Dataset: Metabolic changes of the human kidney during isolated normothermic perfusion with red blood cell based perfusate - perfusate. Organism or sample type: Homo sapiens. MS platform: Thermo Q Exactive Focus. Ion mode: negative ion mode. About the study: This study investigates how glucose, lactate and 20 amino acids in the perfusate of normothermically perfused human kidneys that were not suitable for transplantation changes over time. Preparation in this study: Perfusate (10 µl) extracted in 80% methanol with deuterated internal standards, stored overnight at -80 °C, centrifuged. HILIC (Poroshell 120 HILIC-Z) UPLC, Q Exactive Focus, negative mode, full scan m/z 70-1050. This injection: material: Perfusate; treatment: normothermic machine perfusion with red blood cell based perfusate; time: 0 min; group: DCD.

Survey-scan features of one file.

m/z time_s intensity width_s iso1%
259.137 84 3.6e4 4 -
137.072 84 6.2e4 73 -
251.995 84 4.0e4 4 -
445.200 84 3.2e4 3 -
226.061 85 1.9e5 6 -
211.046 85 1.1e5 7 -
232.059 86 6.8e4 4 -
524.111 86 4.5e4 7 -
330.251 86 4.1e4 4 -
215.138 86 4.6e4 70 -
143.008 87 5.5e4 10 -
117.919 87 4.3e4 7 -
130.957 87 4.2e4 55 -
319.152 87 8.0e4 19 -
433.102 87 4.9e4 3 -
395.389 87 4.4e4 7 -
128.950 87 4.4e4 6 -
198.954 87 4.4e4 58 -
418.325 87 3.6e4 10 -
359.047 87 2.1e5 6 -
311.295 87 2.1e5 4 33
445.085 87 2.0e5 16 36
302.220 87 1.5e5 4 -
212.002 87 1.3e5 4 -
301.060 87 1.3e5 6 -
257.939 87 1.0e5 68 -
316.057 87 7.8e4 4 -
359.083 87 7.1e4 4 -
381.373 87 6.9e4 3 -
389.093 87 6.6e4 5 -
194.093 87 6.5e4 70 -
250.145 87 6.2e4 25 -
390.294 87 5.7e4 5 -
433.066 87 4.9e4 6 -
188.010 87 4.8e4 10 -
376.073 87 4.4e4 2 -
415.146 87 4.1e4 7 -
409.368 87 4.0e4 2 -
213.964 87 3.5e4 14 -
209.067 87 3.5e4 6 -
367.246 87 3.3e4 3 -
258.921 87 3.1e4 5 -
318.228 88 1.9e5 4 -
246.075 88 1.5e5 3 -
343.266 88 1.4e5 4 -
329.248 88 1.3e5 6 -
207.102 88 1.3e5 7 -
167.837 88 1.1e5 63 -
341.249 88 8.6e4 3 -
125.061 88 8.0e4 11 -
431.032 88 7.7e4 6 -
380.255 88 7.4e4 3 -
305.239 88 6.2e4 4 -
331.264 88 6.1e4 5 -
113.926 88 5.8e4 5 -
287.205 88 5.4e4 2 -
330.919 88 5.4e4 5 -
287.044 88 5.2e4 3 -
344.244 88 4.9e4 3 -
337.311 88 4.9e4 3 -
353.342 88 4.0e4 5 -
598.130 88 3.8e4 7 -
434.011 88 3.8e4 2 -
151.040 88 1.5e5 11 -
226.181 88 1.4e5 5 -
164.091 88 9.5e4 8 -
411.384 88 9.0e4 4 -
353.013 88 5.0e4 1 -
383.189 88 4.2e4 2 -
118.005 88 4.0e4 26 -
226.024 88 3.8e4 3 -
298.046 88 2.9e5 12 -
145.077 88 1.4e5 72 -
169.834 88 1.2e5 63 -
295.264 88 1.2e5 5 -
181.036 88 1.1e5 6 -
169.050 88 8.9e4 12 -
206.929 88 7.6e4 13 -
150.009 88 7.3e4 10 -
126.905 88 7.2e4 20 -
357.937 88 6.8e4 5 -
267.055 88 6.1e4 14 -
381.173 88 4.8e4 3 -
317.071 88 3.8e4 13 -
301.022 89 2.8e5 4 -
260.023 89 2.4e5 3 -
307.264 89 2.3e5 5 -
286.202 89 2.3e5 4 -
341.269 89 2.2e5 4 29
389.076 89 2.2e5 5 -
375.220 89 2.2e5 3 -
329.269 89 1.6e5 4 -
138.019 89 1.6e5 21 -
242.056 89 1.2e5 6 -
449.061 89 1.1e5 5 -
314.990 89 1.1e5 2 -
216.880 89 1.1e5 53 -
357.013 89 1.1e5 5 -
521.083 89 1.1e5 4 42
365.267 89 1.0e5 4 -
363.251 89 1.0e5 4 -
339.254 89 9.5e4 3 -
397.367 89 9.4e4 4 -
355.157 89 8.6e4 2 -
449.043 89 8.6e4 4 -
146.025 89 8.4e4 73 -
449.312 89 8.3e4 3 -
561.488 89 7.6e4 2 -
563.504 89 7.2e4 2 -
131.061 89 7.2e4 7 -
204.981 89 7.1e4 22 -
441.394 89 6.1e4 3 -
361.235 89 6.0e4 4 -
151.006 89 5.2e4 6 -
140.009 89 3.5e4 9 -
317.054 89 2.7e5 3 -
511.473 89 2.3e5 2 37
337.236 89 2.2e5 3 -
375.024 89 2.2e5 5 -
241.144 89 2.1e5 4 -
380.032 89 2.0e5 3 -
421.281 89 2.0e5 2 -
537.489 89 1.7e5 2 -
387.097 89 1.7e5 6 30
433.012 89 1.4e5 4 -
539.504 89 1.4e5 2 -
535.473 89 1.3e5 2 -
325.238 89 1.2e5 4 -
242.038 89 1.2e5 6 -
178.880 89 1.1e5 16 -
251.202 89 1.1e5 3 -
358.992 89 1.0e5 3 -
317.037 89 1.0e5 1 -
507.030 89 1.0e5 4 -
454.051 89 7.8e4 8 -
391.073 89 7.3e4 4 -
495.300 89 6.6e4 2 -
240.132 89 6.4e4 3 -
197.030 89 5.9e4 5 -
144.045 89 5.8e4 6 -
377.003 89 1.8e5 2 -
538.642 89 1.0e5 2 -
182.046 89 7.8e4 6 -
270.399 89 6.8e4 2 -
251.352 90 2.9e5 2 -
508.743 90 1.8e5 2 -
248.080 90 1.7e5 3 -
420.418 90 1.7e5 2 -
249.186 90 1.6e5 2 -
287.082 90 1.4e5 9 -
349.352 90 1.4e5 2 -
434.992 90 1.3e5 2 -
299.370 90 1.3e5 2 -
145.050 90 1.3e5 2 -
509.605 90 1.2e5 1 -
143.072 90 9.9e4 4 -
312.379 90 9.9e4 1 -
308.060 90 8.4e4 11 -
541.456 90 8.4e4 1 -
335.367 90 8.2e4 2 -
137.024 90 7.8e4 6 -
155.071 90 7.5e4 6 -
173.082 90 6.7e4 3 -
168.050 90 6.5e4 7 -
364.056 90 6.4e4 12 -
437.024 90 6.2e4 1 -
270.088 90 5.9e4 16 -
159.869 90 5.7e4 25 -
275.202 90 5.6e4 2 -
302.005 90 5.2e4 3 -
238.343 90 2.7e5 2 -
445.332 90 2.5e5 2 29
539.432 90 2.4e5 2 44
201.149 90 2.4e5 2 -
226.007 90 2.3e5 5 -
311.222 90 2.2e5 2 -
241.180 90 2.1e5 2 -
295.227 90 2.0e5 2 -
537.416 90 2.0e5 2 -
356.171 90 2.0e5 2 -
236.105 90 1.9e5 1 -
221.154 90 1.8e5 2 -
447.348 90 1.7e5 2 -
309.172 90 1.7e5 5 -
302.984 90 1.7e5 2 -
421.070 90 1.6e5 2 -
247.170 90 1.5e5 2 -
313.238 90 1.4e5 3 -
495.406 90 1.4e5 2 -
167.108 90 1.4e5 3 -
222.315 90 1.4e5 2 -
288.075 90 1.3e5 12 -
591.462 90 1.2e5 2 -
493.389 90 1.2e5 2 -
577.483 90 1.1e5 2 -
519.406 90 1.1e5 2 -
425.364 90 1.1e5 2 -
75.009 90 1.1e5 6 -
195.139 90 1.1e5 4 -
182.028 90 1.0e5 2 -
439.343 90 1.0e5 2 -
211.134 90 8.2e4 8 -
229.144 90 8.1e4 3 -
423.347 90 8.0e4 1 -
250.343 90 7.9e4 2 -
249.150 90 7.8e4 2 -
521.421 90 7.7e4 2 -
391.285 90 7.4e4 2 -
150.002 90 7.3e4 3 -
185.082 90 6.8e4 17 -
205.124 90 6.3e4 2 -
489.358 90 6.1e4 1 -
243.160 90 6.1e4 3 -
285.028 90 6.0e4 6 -
435.347 90 6.0e4 2 -
159.066 90 5.9e4 5 -
196.043 90 5.7e4 4 -
213.113 90 5.4e4 7 -
327.180 90 4.8e4 3 -
398.486 90 2.7e5 2 -
213.149 90 2.6e5 2 -
215.165 90 2.3e5 2 -
243.196 90 2.2e5 2 -
465.359 90 2.0e5 2 -
141.128 90 1.8e5 2 -
226.018 90 1.7e5 2 -
452.992 90 1.6e5 2 -
183.139 90 1.5e5 2 -
287.222 90 1.4e5 3 -
449.364 90 1.3e5 2 -
517.390 90 1.2e5 1 -
329.232 90 1.2e5 2 -
573.452 90 1.1e5 2 -
211.097 90 1.1e5 9 -
447.133 90 1.0e5 1 -
173.118 90 9.8e4 2 -
437.327 90 9.7e4 2 -
239.165 90 9.6e4 2 -
243.036 90 9.6e4 9 -
309.156 90 9.5e4 2 -
511.400 90 8.3e4 2 -
155.108 90 8.1e4 3 -
343.212 90 8.0e4 2 -
491.375 90 7.7e4 2 -
449.254 90 7.7e4 2 -
421.332 90 7.6e4 2 -
371.243 90 7.4e4 2 -
303.039 90 7.2e4 4 -
183.103 90 7.0e4 5 -
257.175 90 6.6e4 2 -
173.072 90 6.4e4 24 -
271.191 90 6.2e4 2 -
306.014 90 6.1e4 13 -
419.316 90 6.1e4 1 -
221.082 90 6.0e4 3 -
172.025 90 4.4e4 14 -
143.062 91 2.0e5 2 -
130.059 91 1.3e5 4 -
217.144 91 5.9e4 2 -
183.015 91 1.7e5 14 -
370.060 91 1.0e5 13 -
189.113 91 7.5e4 4 -
98.972 91 4.8e4 8 -
430.194 91 4.7e4 2 -
143.153 91 1.9e5 3 -
146.908 91 1.3e5 10 -
150.056 91 1.3e5 18 -
227.041 91 1.2e5 15 -
180.067 92 5.9e4 13 -
214.047 92 4.4e4 5 -
83.025 92 4.3e4 14 -
96.976 92 7.1e4 8 -
108.996 93 2.9e5 15 -
234.976 93 2.7e5 18 -
555.153 93 6.6e4 13 -
148.907 93 6.5e4 11 -
187.061 93 3.1e4 3 -
142.020 94 2.9e5 19 -
123.902 94 1.8e5 20 -
368.081 94 1.4e5 14 -
125.900 94 5.8e4 12 -
147.946 94 4.6e4 12 -
137.036 94 1.0e5 19 -
332.084 94 9.6e4 23 -
173.009 94 5.7e4 15 -
169.025 94 4.5e4 14 -
304.078 94 4.3e4 11 -
145.098 94 3.9e4 9 -
179.918 94 3.3e4 5 -
101.981 94 3.2e4 10 -
88.040 94 3.1e4 5 -
117.019 95 5.3e4 18 -
123.027 95 4.4e4 12 -
147.004 95 3.5e4 13 -
156.991 95 2.4e5 22 -
157.872 95 2.2e5 16 -
253.877 95 1.7e5 12 -
99.006 95 1.3e5 15 -
235.974 95 9.5e4 15 -
247.990 95 9.3e4 12 -
234.872 95 3.9e4 6 -
180.879 95 3.5e4 9 -
103.040 95 1.5e5 21 -
236.971 95 1.1e5 17 -
254.961 95 4.1e4 13 -
164.056 95 4.1e4 17 -
124.040 95 3.9e4 14 -
244.961 95 3.4e4 5 -
232.979 96 4.8e4 11 -
217.003 96 3.6e4 14 -
428.103 96 7.7e4 14 -
85.029 96 6.1e4 25 -
181.009 96 6.0e4 13 -
326.875 96 4.5e4 12 -
185.996 96 3.8e4 18 -
424.077 96 3.4e4 4 -
418.058 96 3.2e4 5 -
219.907 96 1.8e5 13 -
121.039 96 9.9e4 25 -
324.877 96 7.6e4 10 -
186.077 96 7.4e4 9 -
201.822 96 5.2e4 8 -
217.144 96 3.0e4 4 -
116.072 97 4.9e4 19 -
143.144 97 3.7e4 2 -
146.115 97 3.5e4 9 -
119.000 97 3.3e4 23 -
221.905 97 7.8e4 12 -
180.999 97 5.0e4 14 -
199.823 97 3.6e4 10 -
169.849 97 3.3e4 7 -
167.045 97 3.2e4 3 -
242.038 97 3.2e4 2 -
180.813 97 8.8e4 11 -
287.222 97 8.3e4 3 -
204.132 97 7.4e4 19 -
123.012 97 4.1e4 14 -
430.193 97 3.9e4 9 -
243.124 97 3.7e4 9 -
186.973 97 3.7e4 12 -
235.953 97 3.6e4 12 -
222.765 97 3.6e4 4 -
168.019 97 3.3e4 8 -
122.024 97 3.2e4 3 -
143.062 98 2.7e5 4 -
197.031 98 4.8e4 7 -
186.121 98 4.3e4 8 -
153.055 98 4.0e4 9 -
826.052 98 3.2e4 6 -
215.138 98 3.1e4 3 -
143.153 98 2.5e5 3 -
178.815 98 2.0e5 9 -
201.113 98 9.1e4 8 -
114.020 98 4.7e4 15 -
223.095 98 4.1e4 7 -
143.021 98 5.9e4 18 -
223.020 98 4.9e4 14 -
211.097 98 4.4e4 6 -
143.155 99 1.7e5 6 -
242.176 99 1.6e5 8 -
176.817 99 1.2e5 10 -
159.157 99 1.2e5 3 -
263.074 99 8.7e4 13 -
231.160 99 4.8e4 7 -
213.110 99 4.8e4 7 -
272.822 99 3.6e4 9 -
163.076 99 3.3e4 8 -
115.004 99 1.6e5 23 -
113.022 99 1.1e5 14 -
446.189 99 9.5e4 7 -
274.820 99 5.9e4 8 -
155.035 99 3.7e4 10 -
133.051 99 2.8e5 17 8
130.087 99 9.3e4 30 -
287.082 99 8.0e4 8 -
168.999 99 7.8e4 7 -
268.031 99 4.6e4 11 -
101.024 100 1.2e5 21 -
229.020 100 3.1e4 8 -
127.001 101 1.9e5 21 -
254.015 101 5.2e4 6 -
481.938 101 5.0e4 5 -
243.085 101 4.0e4 6 -
483.936 101 3.2e4 5 -
143.061 102 1.5e5 3 -
799.034 102 6.3e4 5 48
139.113 102 6.0e4 7 -
172.097 102 4.6e4 14 -
203.109 102 4.1e4 6 -
247.118 102 3.5e4 8 -
227.090 102 3.3e4 6 -
172.106 102 3.1e4 7 -
244.080 102 4.7e4 6 -
125.097 102 3.7e4 3 -
319.212 102 2.5e5 3 19
129.019 102 2.3e5 25 -
259.028 102 1.2e5 8 -
92.034 102 7.3e4 37 -
142.918 102 6.3e4 11 -
244.119 102 4.5e4 7 -
